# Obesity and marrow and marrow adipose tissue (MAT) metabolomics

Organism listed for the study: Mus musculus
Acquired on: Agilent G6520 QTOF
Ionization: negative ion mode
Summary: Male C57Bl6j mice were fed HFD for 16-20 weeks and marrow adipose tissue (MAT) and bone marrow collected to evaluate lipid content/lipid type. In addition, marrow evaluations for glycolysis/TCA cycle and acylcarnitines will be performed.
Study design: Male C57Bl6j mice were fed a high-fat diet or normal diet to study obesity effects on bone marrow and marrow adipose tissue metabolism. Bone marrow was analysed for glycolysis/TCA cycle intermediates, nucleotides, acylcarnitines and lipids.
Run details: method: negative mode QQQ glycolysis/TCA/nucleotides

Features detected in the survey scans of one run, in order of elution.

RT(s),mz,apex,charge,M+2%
161,250.040,1.0e3,-,-
161,280.986,1.0e3,-,-
164,239.071,8.8e2,-,-
165,275.170,1.1e3,-,-
165,193.059,9.3e2,-,-
166,276.050,9.2e2,-,-
167,329.097,1.0e3,-,-
168,331.099,9.8e2,-,-
168,288.069,9.1e2,-,-
169,297.279,1.0e3,-,-
171,503.278,8.0e2,-,-
172,365.890,8.4e2,-,-
173,430.977,1.1e3,-,-
174,173.960,1.3e3,-,-
174,276.056,9.0e2,-,-
175,157.122,7.8e2,-,-
177,180.994,1.2e3,-,-
178,663.341,8.4e2,-,-
179,297.251,1.3e3,-,-
179,356.998,1.1e3,-,-
180,279.236,1.2e3,-,-
180,177.044,1.1e3,-,-
180,257.928,1.1e3,-,-
180,341.040,8.6e2,-,-
180,297.032,8.2e2,-,-
181,707.361,7.8e2,-,-
181,721.369,7.5e2,-,-
182,330.977,1.4e3,-,-
182,134.049,1.2e3,-,-
182,276.052,1.2e3,-,-
182,293.182,1.1e3,-,-
182,253.019,7.5e2,-,-
183,391.023,1.2e3,-,-
183,486.256,7.7e2,-,-
183,347.092,7.6e2,-,-
184,337.902,1.1e3,-,-
184,501.262,1.1e3,-,-
184,535.252,9.5e2,-,-
184,275.108,9.0e2,-,-
186,171.141,1.3e3,-,-
186,257.926,1.1e3,-,-
186,649.343,9.9e2,1,-
187,289.912,1.3e3,-,-
187,591.305,1.2e3,1,-
187,489.268,1.1e3,-,-
187,299.205,1.0e3,-,-
188,533.263,1.5e3,-,-
188,517.270,1.2e3,1,-
188,665.338,1.1e3,-,-
188,316.069,1.1e3,-,-
188,250.982,1.0e3,-,-
188,259.924,8.9e2,-,-
188,370.872,8.0e2,-,-
189,263.061,1.2e3,-,-
189,547.278,9.9e2,-,-
189,679.342,8.1e2,-,-
189,609.290,7.8e2,-,-
189,337.899,7.7e2,-,-
191,533.271,1.3e3,-,-
191,635.335,9.4e2,-,-
192,607.301,1.1e3,-,-
192,515.273,8.8e2,-,-
192,538.959,7.5e2,-,-
193,327.023,1.4e3,-,-
193,649.335,7.9e2,-,-
193,270.901,7.9e2,-,-
194,269.232,7.5e2,-,-
195,329.100,1.1e3,-,-
195,593.295,1.0e3,1,-
195,246.053,9.7e2,-,-
195,297.245,9.6e2,-,-
195,577.285,9.4e2,-,-
195,315.258,7.6e2,-,-
195,502.263,7.5e2,-,-
196,313.044,9.3e2,-,-
196,681.344,8.4e2,-,-
197,461.259,1.3e3,-,-
197,607.310,1.3e3,-,-
197,501.271,1.1e3,-,-
197,373.181,8.6e2,-,-
197,273.888,8.4e2,-,-
197,605.319,7.7e2,-,-
197,563.280,7.7e2,-,-
198,503.267,1.3e3,-,-
198,211.934,1.2e3,-,-
198,195.036,7.7e2,-,-
198,474.242,7.4e2,-,-
199,421.218,1.2e3,-,-
199,263.057,1.1e3,-,-
199,486.255,9.7e2,-,-
201,389.178,1.4e3,-,-
201,505.250,1.2e3,-,-
201,213.188,1.1e3,-,-
201,335.906,9.9e2,-,-
201,515.277,8.2e2,-,-
201,225.191,7.7e2,-,-
202,404.204,1.1e3,-,-
202,637.330,7.4e2,-,-
202,529.279,7.3e2,-,-
203,329.095,1.2e3,-,-
203,501.262,1.2e3,-,-
203,341.035,9.9e2,-,-
204,339.040,1.5e3,-,-
204,519.260,1.3e3,-,-
204,463.231,1.2e3,-,-
204,625.315,1.1e3,-,-
204,401.197,9.3e2,-,-
205,535.272,1.2e3,-,-
205,561.285,7.5e2,-,-
206,507.251,1.3e3,1,-
206,433.209,1.3e3,-,-
206,119.026,1.3e3,-,-
206,591.310,1.0e3,-,-
206,531.281,8.7e2,-,-
207,459.223,9.9e2,-,-
207,265.147,9.6e2,-,-
207,488.269,8.4e2,-,-
207,470.262,7.7e2,-,-
208,193.076,1.5e3,-,-
208,433.216,1.4e3,-,-
208,372.140,7.5e2,-,-
209,387.202,1.4e3,1,-
209,515.268,9.2e2,-,-
209,579.290,9.1e2,-,-
209,275.110,8.9e2,-,-
210,503.260,1.3e3,-,-
210,250.042,1.0e3,-,-
210,521.257,8.4e2,1,-
210,547.285,8.0e2,-,-
210,635.346,7.4e2,-,-
211,493.235,1.6e3,1,-
211,263.058,1.1e3,-,-
211,443.224,8.8e2,-,-
211,401.189,8.5e2,-,-
211,581.286,7.9e2,-,-
211,350.863,7.8e2,-,-
212,489.259,1.2e3,-,-
212,475.245,1.1e3,-,-
212,478.244,8.7e2,-,-
212,337.901,8.1e2,-,-
213,331.137,1.1e3,-,-
213,299.201,1.0e3,-,-
213,329.099,9.8e2,-,-
213,380.976,9.2e2,-,-
214,521.265,9.8e2,-,-
214,388.138,7.9e2,-,-
215,503.268,1.4e3,-,-
215,330.977,1.3e3,-,-
215,459.233,1.1e3,-,-
215,405.191,1.0e3,-,-
215,495.224,8.2e2,-,-
216,250.984,1.2e3,-,-
216,473.250,1.1e3,-,-
216,567.275,9.3e2,-,-
216,624.325,8.1e2,-,-
216,565.283,7.4e2,-,-
217,373.190,1.2e3,-,-
217,389.177,1.0e3,-,-
217,185.156,8.7e2,-,-
217,549.273,8.2e2,-,-
218,445.226,1.3e3,-,-
218,519.262,8.7e2,-,-
218,591.299,7.8e2,-,-
219,237.083,8.8e2,-,-
220,491.255,1.3e3,-,-
220,128.034,1.2e3,-,-
220,359.161,7.8e2,-,-
220,529.277,7.7e2,-,-
220,429.212,7.6e2,-,-
221,250.981,9.9e2,-,-
222,489.259,1.2e3,-,-
223,119.021,1.4e3,-,-
223,473.246,1.0e3,-,-
224,329.097,1.1e3,-,-
224,331.138,1.0e3,-,-
224,401.195,1.0e3,-,-
225,136.935,8.3e2,-,-
226,417.207,1.1e3,-,-
226,503.271,9.2e2,-,-
226,297.153,7.4e2,-,-
227,217.057,1.5e3,-,-
229,267.096,8.8e2,-,-
230,265.150,1.1e3,-,-
230,405.184,1.1e3,-,-
230,505.269,1.0e3,-,-
230,347.093,9.2e2,-,-
231,198.957,9.4e2,-,-
231,475.238,9.1e2,-,-
231,567.271,8.2e2,-,-
231,260.922,7.6e2,-,-
232,212.933,1.1e3,-,-
233,380.980,1.4e3,-,-
233,329.164,1.2e3,-,-
233,315.256,1.1e3,-,-
233,230.992,1.0e3,-,-
233,139.009,8.8e2,-,-
234,341.040,9.6e2,-,-
235,313.171,7.8e2,-,-
236,359.173,1.4e3,-,-
237,501.266,9.7e2,-,-
